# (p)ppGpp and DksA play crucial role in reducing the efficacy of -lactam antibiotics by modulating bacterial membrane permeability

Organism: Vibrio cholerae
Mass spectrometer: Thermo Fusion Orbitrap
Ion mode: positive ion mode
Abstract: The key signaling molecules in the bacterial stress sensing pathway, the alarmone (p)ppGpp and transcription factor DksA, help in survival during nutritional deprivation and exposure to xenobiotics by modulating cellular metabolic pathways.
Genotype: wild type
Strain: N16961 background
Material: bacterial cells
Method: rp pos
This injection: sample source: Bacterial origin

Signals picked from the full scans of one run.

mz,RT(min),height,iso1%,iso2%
218.2196,2.23,9.8e3,-,-
250.2013,2.23,7.0e3,-,-
72.9372,2.23,4.8e3,-,-
202.1801,2.26,4.5e4,-,-
188.1155,2.26,3.7e4,17,-
228.0301,2.26,8.2e3,-,-
375.2238,2.26,7.2e3,-,-
310.2071,2.26,6.6e3,-,-
141.0659,2.26,5.9e3,-,-
331.2844,2.26,5.7e3,-,-
139.1392,2.26,5.6e3,-,-
142.0863,2.26,5.2e3,-,-
115.0502,2.26,4.8e3,-,-
203.0855,2.29,1.4e4,-,-
77.0599,2.29,1.3e4,-,-
117.0547,2.29,9.6e3,-,-
300.0613,2.29,7.5e3,-,-
125.9611,2.29,5.5e3,-,-
183.1744,2.32,2.0e4,-,-
107.9505,2.32,9.5e3,-,-
193.1222,2.32,9.1e3,-,-
265.2162,2.32,5.3e3,-,-
135.0805,2.35,2.7e4,-,-
167.9716,2.35,1.8e4,-,-
125.0026,2.35,1.4e4,-,-
225.2213,2.35,1.3e4,-,-
166.0944,2.35,6.0e3,-,-
237.0904,2.35,5.8e3,-,-
100.1122,2.35,5.4e3,-,-
158.1257,2.35,5.1e3,-,-
267.2319,2.35,5.0e3,-,-
360.1401,2.37,6.6e3,-,-
163.0604,2.37,5.3e3,-,-
134.0893,2.37,5.2e3,-,-
112.0758,2.37,4.7e3,-,-
113.0347,2.40,3.1e4,-,-
146.9376,2.40,2.5e4,-,-
245.0768,2.40,2.2e4,-,-
278.5726,2.40,2.2e4,-,-
267.0587,2.40,1.8e4,-,-
141.0909,2.40,1.6e4,-,-
163.1118,2.40,1.5e4,-,-
211.2057,2.40,1.0e4,-,-
113.9638,2.40,9.4e3,-,-
100.0394,2.40,7.2e3,-,-
161.1173,2.40,6.7e3,-,-
256.1601,2.40,6.3e3,-,-
195.9665,2.43,1.1e4,-,-
120.9809,2.46,3.4e4,-,-
176.9706,2.46,7.9e3,-,-
151.0088,2.46,6.8e3,-,-
259.1905,2.46,5.9e3,-,-
164.9481,2.49,4.0e4,-,-
149.0961,2.49,1.1e4,-,-
137.0598,2.49,1.0e4,-,-
146.0448,2.49,7.5e3,-,-
84.0809,2.49,7.5e3,-,-
181.9508,2.49,6.8e3,-,-
173.0801,2.49,6.4e3,-,-
138.0550,2.49,5.2e3,-,-
272.2302,2.49,5.1e3,-,-
272.2666,2.49,4.8e3,-,-
594.1585,2.49,4.6e3,-,-
231.1955,2.49,4.2e3,-,-
136.9532,2.52,3.9e4,-,-
157.1587,2.52,2.3e4,-,-
255.2683,2.52,1.5e4,-,-
286.2823,2.52,7.4e3,-,-
237.1846,2.52,6.8e3,-,-
285.2425,2.52,4.4e3,-,-
299.0793,2.55,2.1e4,-,-
119.0856,2.55,2.0e4,-,-
91.0391,2.55,1.1e4,-,-
125.1326,2.55,1.0e4,-,-
90.0632,2.55,7.0e3,-,-
218.1832,2.55,6.6e3,-,-
302.1720,2.55,4.7e3,-,-
75.0806,2.58,4.5e4,-,-
191.9719,2.58,2.3e4,-,-
163.0182,2.58,1.4e4,-,-
298.0861,2.58,1.1e4,-,-
131.1067,2.58,7.5e3,-,-
172.9924,2.58,6.8e3,-,-
200.9724,2.58,6.2e3,-,-
175.1481,2.58,5.7e3,-,-
97.0077,2.58,5.6e3,-,-
136.1050,2.58,5.6e3,-,-
289.2373,2.58,4.6e3,-,-
165.0910,2.61,4.4e4,-,-
105.0034,2.61,3.1e4,-,-
90.9478,2.61,2.4e4,-,-
152.9975,2.61,2.0e4,-,-
132.9983,2.61,1.9e4,-,-
86.9929,2.61,1.8e4,-,-
171.1744,2.61,1.7e4,-,-
177.9923,2.61,1.6e4,-,-
184.9693,2.61,9.3e3,-,-
181.0287,2.61,6.5e3,-,-
212.9642,2.61,6.1e3,-,-
270.2510,2.61,5.8e3,-,-
235.1904,2.61,4.7e3,-,-
143.1431,2.64,2.8e4,-,-
390.1107,2.64,2.2e4,-,-
227.9383,2.64,1.9e4,-,-
139.1482,2.64,1.1e4,-,-
357.0669,2.64,1.0e4,-,-
535.1883,2.64,8.5e3,-,-
153.0546,2.64,7.3e3,-,-
189.1121,2.64,6.8e3,-,-
172.1413,2.64,6.3e3,-,-
143.9969,2.64,6.2e3,-,-
428.3818,2.64,6.1e3,-,-
430.0886,2.64,5.8e3,-,-
223.0966,2.64,5.3e3,-,-
234.9517,2.64,4.5e3,-,-
134.9869,2.67,2.3e4,-,-
225.1851,2.67,9.8e3,-,-
173.0801,2.67,6.1e3,-,-
449.1216,2.67,5.3e3,-,-
257.2112,2.67,5.2e3,-,-
108.9139,2.67,4.5e3,-,-
225.0605,2.70,2.9e4,-,-
163.9403,2.70,2.5e4,-,-
151.0754,2.70,1.6e4,-,-
299.2945,2.70,1.4e4,-,-
253.2164,2.70,1.2e4,-,-
173.1536,2.70,1.2e4,-,-
239.2370,2.70,1.0e4,-,-
253.2526,2.70,8.4e3,-,-
163.0754,2.70,8.1e3,-,-
211.1329,2.70,6.5e3,-,-
95.0493,2.70,6.2e3,-,-
237.1841,2.70,6.1e3,-,-
307.1123,2.70,5.5e3,-,-
158.9739,2.70,5.5e3,-,-
174.1277,2.70,4.7e3,-,-
277.1799,2.73,3.2e4,21,-
111.0234,2.73,2.2e4,-,-
135.9454,2.73,2.0e4,-,-
237.2213,2.73,1.4e4,-,-
105.9349,2.73,9.8e3,-,-
143.1180,2.73,9.6e3,-,-
165.1638,2.73,8.3e3,-,-
93.0547,2.73,7.0e3,-,-
206.1985,2.73,5.4e3,-,-
305.2518,2.73,4.8e3,-,-
226.0975,2.73,4.8e3,-,-
199.2057,2.76,1.7e4,-,-
106.9921,2.76,1.7e4,-,-
145.0972,2.76,5.7e3,-,-
375.1017,2.79,7.3e3,-,-
143.0340,2.79,6.2e3,-,-
242.2196,2.79,5.4e3,-,-
213.9227,2.82,7.6e3,-,-
145.1224,2.84,3.4e4,-,-
136.0757,2.84,2.8e4,-,-
123.0442,2.84,1.6e4,-,-
143.9590,2.84,1.2e4,-,-
362.1387,2.84,1.1e4,-,-
455.4073,2.84,8.1e3,-,-
431.0682,2.84,6.3e3,-,-
185.1900,2.87,1.6e4,-,-
256.2352,2.87,1.4e4,-,-
193.1219,2.87,1.0e4,-,-
185.1649,2.87,8.3e3,-,-
111.0554,2.87,6.8e3,-,-
142.0863,2.87,5.2e3,-,-
125.9611,2.87,5.1e3,-,-
258.2509,2.90,1.0e4,-,-
103.0391,2.90,8.5e3,-,-
158.0029,2.90,6.2e3,-,-
173.0803,2.90,5.8e3,-,-
265.2163,2.90,4.7e3,-,-
167.0554,2.93,1.6e4,-,-
154.0839,2.93,1.2e4,-,-
201.1121,2.93,6.7e3,-,-
223.1604,2.93,5.7e3,-,-
219.1339,2.96,1.1e4,-,-
112.0758,2.96,5.1e3,-,-
235.2461,2.99,1.7e4,-,-
159.1380,2.99,1.7e4,-,-
259.0925,2.99,1.4e4,-,-
157.0472,2.99,1.3e4,-,-
239.1490,2.99,6.5e3,-,-
189.9923,2.99,6.1e3,-,-
166.0944,2.99,4.8e3,-,-
356.0692,3.02,1.2e4,-,-
308.5830,3.02,1.2e4,-,-
374.1032,3.02,1.1e4,-,-
223.0965,3.02,6.8e3,-,-
468.1020,3.02,5.9e3,-,-
200.9723,3.02,5.4e3,-,-
163.0754,3.02,5.3e3,-,-
97.0649,3.05,2.3e4,-,-
133.1012,3.05,2.2e4,-,-
345.0460,3.05,9.7e3,-,-
213.1234,3.05,7.4e3,-,-
207.0764,3.05,6.1e3,-,-
83.0493,3.05,6.1e3,-,-
174.1277,3.05,5.8e3,-,-
323.0639,3.08,2.5e4,-,-
146.9740,3.08,1.1e4,-,-
237.1847,3.08,8.8e3,-,-
334.0430,3.08,6.9e3,-,-
270.0585,3.11,2.7e4,-,-
99.1170,3.11,2.4e4,-,-
281.0512,3.11,1.5e4,-,-
71.0493,3.11,1.3e4,-,-
226.1590,3.11,5.9e3,-,-
172.1413,3.11,5.6e3,-,-
175.9767,3.11,5.3e3,-,-
635.1415,3.14,1.2e4,-,-
164.1362,3.14,5.4e3,-,-
313.2738,3.14,4.6e3,-,-
431.0682,3.14,4.4e3,-,-
272.2666,3.17,5.8e3,-,-
319.0623,3.17,5.0e3,-,-
220.0639,3.20,3.1e4,-,-
154.0839,3.20,2.0e4,-,-
406.3529,3.20,1.5e4,-,-
364.2695,3.20,1.0e4,-,-
392.3372,3.20,9.9e3,-,-
207.1591,3.20,9.3e3,-,-
138.0550,3.20,6.4e3,-,-
173.0803,3.20,4.8e3,-,-
130.9653,3.23,4.7e4,-,-
169.1587,3.23,1.7e4,-,-
265.0853,3.23,1.4e4,-,-
79.0544,3.23,1.1e4,-,-
392.2879,3.23,7.6e3,-,-
187.1693,3.23,6.5e3,-,-
273.2061,3.23,5.6e3,-,-
104.0343,3.23,5.3e3,-,-
205.1951,3.26,2.8e4,-,-
176.9845,3.26,1.5e4,-,-
291.1187,3.26,1.1e4,-,-
97.0285,3.26,8.5e3,-,-
207.2107,3.26,7.6e3,-,-
115.0503,3.26,7.6e3,-,-
243.1955,3.26,6.4e3,-,-
141.0547,3.26,6.4e3,-,-
147.9657,3.26,6.0e3,-,-
104.0707,3.26,5.5e3,-,-
131.0339,3.26,4.5e3,-,-
141.0910,3.29,2.2e4,-,-
127.0503,3.29,1.6e4,-,-
203.1795,3.29,1.0e4,-,-
215.2006,3.29,8.9e3,-,-
177.0070,3.29,8.3e3,-,-
139.0390,3.29,6.2e3,-,-
369.3517,3.29,6.2e3,-,-
164.9791,3.29,5.9e3,-,-
95.0605,3.29,5.3e3,-,-
126.0550,3.32,1.2e4,-,-
260.1605,3.32,9.6e3,-,-
128.1152,3.32,7.7e3,-,-
173.0795,3.32,6.5e3,-,-
169.0471,3.35,8.3e3,-,-
259.2268,3.35,8.0e3,-,-
140.9401,3.35,4.9e3,-,-
156.1464,3.38,1.1e4,-,-
248.9674,3.38,7.3e3,-,-
110.0601,3.38,5.8e3,-,-
139.1392,3.38,5.0e3,-,-
313.1143,3.41,9.4e3,-,-
189.9923,3.41,7.2e3,-,-
247.2268,3.41,7.1e3,-,-
375.1015,3.41,6.5e3,-,-
203.1067,3.41,6.2e3,-,-
143.0339,3.41,5.6e3,-,-
464.1432,3.44,1.5e4,-,-
131.9505,3.44,1.0e4,-,-
218.1832,3.44,6.6e3,-,-
141.0546,3.44,5.6e3,-,-
150.1125,3.44,4.4e3,-,-
276.1555,3.46,1.0e4,-,-
165.1274,3.46,7.4e3,-,-
142.1672,3.46,6.8e3,-,-
267.2319,3.46,6.6e3,-,-
430.0886,3.46,5.9e3,-,-
197.1161,3.46,5.8e3,-,-
215.1390,3.49,3.6e4,-,-
178.9638,3.49,2.4e4,-,-
183.1015,3.49,1.4e4,-,-
468.1021,3.49,5.8e3,-,-
442.3013,3.49,4.7e3,-,-
346.1608,3.52,1.1e4,-,-
151.9746,3.52,7.1e3,-,-
241.1798,3.52,6.5e3,-,-
302.1720,3.52,6.4e3,-,-
117.1023,3.52,6.0e3,-,-
203.1278,3.52,5.4e3,-,-
86.1047,3.55,7.8e3,-,-
307.1123,3.55,5.9e3,-,-
449.1211,3.55,5.4e3,-,-
269.1014,3.58,4.3e4,-,-
290.0862,3.58,2.6e4,-,-
172.9770,3.58,2.2e4,-,-
212.0529,3.58,7.8e3,-,-
119.0703,3.58,6.7e3,-,-
191.1794,3.58,5.8e3,-,-
348.0705,3.58,5.5e3,-,-
251.2370,3.58,5.4e3,-,-
188.0917,3.58,5.0e3,-,-
120.9809,3.61,2.3e4,-,-
237.1843,3.61,7.5e3,-,-
165.1387,3.61,7.3e3,-,-
702.0923,3.61,6.5e3,-,-
102.1278,3.61,6.4e3,-,-
680.1101,3.64,2.1e4,-,-
179.1066,3.64,7.4e3,-,-
148.0605,3.64,7.2e3,-,-
116.0165,3.64,4.8e3,-,-
141.0910,3.67,2.1e4,-,-
256.0792,3.67,1.2e4,-,-
245.9489,3.67,7.6e3,-,-
88.0394,3.67,5.9e3,-,-
431.0682,3.67,4.8e3,-,-
129.0546,3.70,3.8e4,-,-
392.2878,3.70,6.0e3,-,-
145.0972,3.70,4.5e3,-,-
380.1123,3.73,2.0e4,-,-
72.0446,3.73,1.6e4,-,-
193.0287,3.73,1.3e4,-,-
276.1078,3.73,6.8e3,-,-
172.1413,3.73,6.0e3,-,-
159.9692,3.76,2.1e4,-,-
127.9794,3.76,6.8e3,-,-
316.1333,3.76,6.6e3,-,-
161.1172,3.76,5.8e3,-,-
138.0550,3.76,5.5e3,-,-
389.2033,3.79,3.9e4,-,-
187.0965,3.79,9.2e3,-,-
282.2792,3.79,7.6e3,-,-
176.9707,3.79,7.2e3,-,-
323.0987,3.79,6.2e3,-,-
331.2843,3.79,5.6e3,-,-
239.1489,3.79,5.5e3,-,-
241.2049,3.79,5.0e3,-,-
141.0911,3.82,2.3e4,-,-
147.0139,3.82,1.5e4,-,-
227.1642,3.82,7.9e3,-,-
521.1362,3.82,5.7e3,-,-
394.3470,3.82,5.3e3,-,-
208.0029,3.82,5.1e3,-,-
314.0912,3.85,2.1e4,-,-
133.1013,3.85,2.0e4,-,-
305.2687,3.85,7.1e3,-,-
143.9969,3.85,7.0e3,-,-
258.2509,3.85,5.4e3,-,-
464.1308,3.85,5.4e3,-,-
285.0962,3.88,4.0e4,-,-
131.0704,3.88,1.7e4,-,-
139.0502,3.88,9.6e3,-,-
243.2319,3.88,5.9e3,-,-
466.1127,3.91,3.4e4,-,-
289.2738,3.91,1.3e4,-,-
108.0809,3.91,1.1e4,-,-
203.1278,3.91,8.5e3,-,-
161.0961,3.91,7.5e3,-,-
115.0503,3.91,6.6e3,-,-
207.2107,3.91,6.0e3,-,-
162.9914,3.94,4.6e4,-,-
526.6410,3.94,2.5e4,-,-
346.0548,3.94,1.6e4,-,-
141.0659,3.94,7.4e3,-,-
159.0132,3.94,5.2e3,-,-
463.1309,3.97,1.8e4,-,-
290.1711,3.97,1.5e4,-,-
118.0500,3.97,1.3e4,-,-
203.1066,3.97,7.5e3,-,-
141.0547,3.97,6.7e3,-,-
133.9661,3.97,6.0e3,-,-
112.0758,3.97,5.9e3,-,-
133.9617,3.97,5.1e3,-,-
104.9635,4.00,3.2e4,-,-
149.1325,4.00,9.7e3,-,-
332.2796,4.00,6.5e3,-,-
387.1221,4.03,3.9e4,-,-
268.1041,4.03,3.5e4,-,-
180.1019,4.03,9.8e3,-,-
520.1399,4.03,5.6e3,-,-
139.0754,4.06,3.1e4,-,-
276.1191,4.06,2.7e4,-,-
198.0373,4.06,1.4e4,-,-
260.1606,4.06,1.0e4,-,-
255.1721,4.06,9.4e3,-,-
176.0554,4.06,8.9e3,-,-
80.9480,4.06,6.9e3,-,-
201.1122,4.06,6.4e3,-,-
145.0860,4.06,6.1e3,-,-
225.1486,4.06,5.7e3,-,-
469.1062,4.09,4.4e4,-,-
137.0459,4.09,4.3e4,-,-
173.0785,4.09,3.7e4,-,-
151.0965,4.09,1.9e4,-,-
159.1016,4.09,1.1e4,-,-
328.1503,4.09,9.0e3,-,-
193.1210,4.09,6.2e3,-,-
334.1610,4.11,4.1e4,-,-
